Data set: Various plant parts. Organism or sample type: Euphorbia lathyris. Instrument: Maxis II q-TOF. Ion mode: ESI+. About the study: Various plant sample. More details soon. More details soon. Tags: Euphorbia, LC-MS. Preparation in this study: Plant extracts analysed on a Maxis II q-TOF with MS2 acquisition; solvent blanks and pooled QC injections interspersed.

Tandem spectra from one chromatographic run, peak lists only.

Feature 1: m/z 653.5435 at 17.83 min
m/z & intensidade \\
264.1218 & 100 \\
282.1320 & 60 \\
394.2571 & 12 \\
192.1372 & 9 \\
265.1255 & 8 \\
339.2867 & 5 \\
190.1216 & 5 \\
601.5103 & 5 \\
283.1344 & 4 \\
236.1253 & 4 \\

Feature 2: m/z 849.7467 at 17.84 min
m/z & intensidade \\
425.3763 & 100 \\
245.2253 & 37 \\
407.3645 & 36 \\
426.3787 & 19 \\
177.1624 & 12 \\
121.1006 & 11 \\
408.3685 & 7 \\
205.1935 & 6 \\
203.1789 & 6 \\
299.2709 & 5 \\

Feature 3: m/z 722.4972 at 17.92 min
m/z & intensidade \\
299.1986 & 100 \\
645.4487 & 72 \\
585.4283 & 52 \\
281.1880 & 34 \\
175.1476 & 26 \\
646.4522 & 16 \\
253.1927 & 15 \\
271.2040 & 13 \\
300.2029 & 12 \\
567.4146 & 11 \\

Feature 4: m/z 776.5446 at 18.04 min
m/z & intensidade \\
313.1787 & 100 \\
295.1672 & 16 \\
314.1820 & 10 \\
149.0939 & 5 \\
267.1705 & 5 \\
107.0470 & 2 \\
759.5138 & 2 \\
277.1589 & 2 \\

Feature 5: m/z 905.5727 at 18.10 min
m/z & intensidade \\
905.5766 & 100 \\
627.2714 & 14 \\
626.2648 & 5 \\
567.2609 & 3 \\
267.1587 & 2 \\
628.2731 & 1 \\
187.1457 & 1 \\
568.2455 & 1 \\
135.1167 & 1 \\
215.1798 & 1 \\

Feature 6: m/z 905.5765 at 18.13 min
m/z & intensidade \\
905.5760 & 100 \\
627.2795 & 11 \\
626.2635 & 3 \\
567.2595 & 3 \\
628.2807 & 2 \\
133.1024 & 1 \\
189.1612 & 1 \\

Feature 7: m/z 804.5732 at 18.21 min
m/z & intensidade \\
295.1678 & 100 \\
313.1784 & 73 \\
267.1725 & 49 \\
314.1804 & 24 \\
177.1263 & 18 \\
575.4039 & 14 \\
253.1203 & 12 \\
557.3936 & 11 \\
296.1711 & 10 \\
277.1576 & 9 \\

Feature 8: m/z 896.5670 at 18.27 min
m/z & intensidade \\
311.1626 & 100 \\
293.1515 & 35 \\
149.0952 & 21 \\
265.1584 & 13 \\
275.1411 & 12 \\
283.1672 & 11 \\
312.1663 & 11 \\
107.0488 & 8 \\
599.2918 & 8 \\
433.2008 & 6 \\

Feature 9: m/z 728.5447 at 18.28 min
m/z & intensidade \\
313.1780 & 100 \\
295.1672 & 27 \\
314.1797 & 11 \\
267.1733 & 9 \\
277.1570 & 6 \\
285.1823 & 5 \\
296.1711 & 3 \\
255.1352 & 2 \\
225.1255 & 2 \\
253.1229 & 2 \\

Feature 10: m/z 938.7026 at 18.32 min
m/z & intensidade \\
261.2204 & 100 \\
275.2007 & 96 \\
147.1156 & 83 \\
335.2605 & 80 \\
609.4413 & 79 \\
159.1133 & 73 \\
259.2060 & 67 \\
121.1020 & 66 \\
611.4606 & 62 \\
105.0711 & 62 \\

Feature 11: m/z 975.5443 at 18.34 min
m/z & intensidade \\
975.5339 & 100 \\
618.2349 & 8 \\
592.2233 & 6 \\
129.0679 & 5 \\
166.1367 & 5 \\
605.2242 & 5 \\
619.2634 & 5 \\
85.0259 & 4 \\
259.2014 & 4 \\
147.1183 & 4 \\

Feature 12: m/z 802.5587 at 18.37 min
m/z & intensidade \\
313.1789 & 100 \\
314.1833 & 17 \\
295.1664 & 12 \\
267.1716 & 5 \\
175.1093 & 5 \\
133.0641 & 5 \\
107.0850 & 2 \\
575.4040 & 2 \\
277.1662 & 2 \\

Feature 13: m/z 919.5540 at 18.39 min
m/z & intensidade \\
919.5531 & 100 \\
641.2583 & 95 \\
609.2285 & 68 \\
506.1871 & 22 \\
474.1685 & 19 \\
642.2635 & 18 \\
610.2372 & 18 \\
575.2588 & 11 \\
127.1129 & 10 \\
641.3146 & 9 \\

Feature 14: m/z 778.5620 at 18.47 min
m/z & intensidade \\
313.1782 & 100 \\
295.1666 & 20 \\
314.1798 & 13 \\
267.1756 & 7 \\
151.1107 & 5 \\
253.1178 & 3 \\
277.1578 & 3 \\
296.1705 & 3 \\
575.4011 & 3 \\
463.2799 & 3 \\

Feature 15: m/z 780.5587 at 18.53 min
m/z & intensidade \\
184.0726 & 100 \\
780.5483 & 26 \\
295.1667 & 16 \\
267.1714 & 14 \\
313.1791 & 14 \\
314.1859 & 5 \\
185.0767 & 3 \\
296.1686 & 3 \\
277.1610 & 3 \\
237.1231 & 2 \\

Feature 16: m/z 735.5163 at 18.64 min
m/z & intensidade \\
313.1781 & 100 \\
295.1686 & 31 \\
314.1804 & 14 \\
267.1732 & 11 \\
149.0944 & 8 \\
277.1557 & 8 \\
735.5113 & 6 \\
107.0475 & 5 \\
251.1431 & 4 \\
253.1217 & 4 \\

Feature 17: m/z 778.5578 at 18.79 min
m/z & intensidade \\
313.1781 & 100 \\
295.1683 & 16 \\
314.1803 & 10 \\
267.1738 & 6 \\
149.0941 & 4 \\
577.4238 & 3 \\
255.1312 & 2 \\
277.1548 & 2 \\
253.1212 & 2 \\

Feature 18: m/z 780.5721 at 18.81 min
m/z & intensidade \\
295.1670 & 100 \\
267.1719 & 71 \\
313.1773 & 67 \\
184.0723 & 38 \\
336.1424 & 29 \\
314.1804 & 22 \\
177.1255 & 20 \\
296.1691 & 14 \\
277.1553 & 13 \\
239.1779 & 12 \\

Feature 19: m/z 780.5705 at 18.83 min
m/z & intensidade \\
295.1674 & 100 \\
267.1717 & 65 \\
313.1779 & 49 \\
184.0732 & 38 \\
336.1418 & 24 \\
177.1272 & 23 \\
277.1569 & 16 \\
314.1826 & 16 \\
225.1263 & 11 \\
296.1700 & 11 \\

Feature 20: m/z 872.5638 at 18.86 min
m/z & intensidade \\
311.1621 & 100 \\
293.1519 & 35 \\
149.0947 & 15 \\
312.1633 & 12 \\
107.0490 & 12 \\
265.1574 & 11 \\
275.1390 & 8 \\
283.1679 & 8 \\
599.2953 & 8 \\
247.1452 & 7 \\

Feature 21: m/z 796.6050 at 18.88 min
m/z & intensidade \\
501.3542 & 100 \\
261.2219 & 27 \\
502.3567 & 20 \\
595.4665 & 16 \\
121.1022 & 16 \\
796.6148 & 14 \\
761.5696 & 7 \\
779.5635 & 7 \\
779.5980 & 7 \\
259.2084 & 7 \\

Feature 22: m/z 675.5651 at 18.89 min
m/z & intensidade \\
219.1707 & 100 \\
293.2111 & 75 \\
275.1935 & 41 \\
365.3138 & 29 \\
203.1977 & 23 \\
163.1515 & 23 \\
217.1627 & 21 \\
441.3300 & 21 \\
177.1227 & 16 \\
135.0784 & 16 \\

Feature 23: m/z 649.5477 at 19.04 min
m/z & intensidade \\
271.2344 & 100 \\
109.0976 & 53 \\
255.2286 & 53 \\
175.1421 & 47 \\
409.3792 & 47 \\
163.1449 & 44 \\
191.1723 & 40 \\
93.0669 & 39 \\
203.1780 & 38 \\
145.0981 & 37 \\

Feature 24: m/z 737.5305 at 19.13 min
m/z & intensidade \\
313.1770 & 100 \\
295.1640 & 39 \\
267.1709 & 12 \\
737.5303 & 9 \\
225.1245 & 8 \\
313.2200 & 8 \\
277.1612 & 7 \\
314.1826 & 7 \\
151.1123 & 7 \\
93.0688 & 4 \\

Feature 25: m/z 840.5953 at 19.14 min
m/z & intensidade \\
311.1620 & 100 \\
293.1516 & 36 \\
312.1650 & 13 \\
265.1579 & 13 \\
151.1104 & 11 \\
283.1650 & 10 \\
399.2117 & 7 \\
567.3240 & 6 \\
275.1403 & 6 \\
461.2661 & 6 \\

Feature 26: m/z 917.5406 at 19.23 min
m/z & intensidade \\
589.2400 & 100 \\
917.5377 & 50 \\
590.2433 & 23 \\
561.2400 & 15 \\
675.2661 & 5 \\
562.2460 & 4 \\
545.2056 & 2 \\

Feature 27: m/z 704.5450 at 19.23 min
m/z & intensidade \\
573.4835 & 100 \\
313.2708 & 70 \\
335.2548 & 58 \\
704.5413 & 56 \\
431.2766 & 35 \\
261.2194 & 18 \\
574.4860 & 17 \\
409.2936 & 17 \\
97.0281 & 16 \\
591.4932 & 8 \\

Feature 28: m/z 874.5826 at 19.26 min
m/z & intensidade \\
311.1614 & 100 \\
293.1523 & 43 \\
265.1587 & 15 \\
151.1106 & 12 \\
283.1670 & 10 \\
601.3129 & 8 \\
312.1673 & 8 \\
275.1395 & 7 \\
433.1975 & 5 \\
233.1260 & 5 \\

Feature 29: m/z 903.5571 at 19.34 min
m/z & intensidade \\
903.5552 & 100 \\
625.2620 & 9 \\
312.1603 & 8 \\
675.3033 & 6 \\
311.1627 & 6 \\
313.1637 & 4 \\
293.1602 & 3 \\
565.2412 & 3 \\
624.2350 & 3 \\
607.4249 & 2 \\

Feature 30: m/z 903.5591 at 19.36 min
m/z & intensidade \\
903.5573 & 100 \\
625.2574 & 13 \\
311.1608 & 7 \\
312.1659 & 6 \\
624.2519 & 3 \\
675.3242 & 3 \\
675.3029 & 3 \\
565.2362 & 3 \\
676.3118 & 2 \\
233.1783 & 2 \\
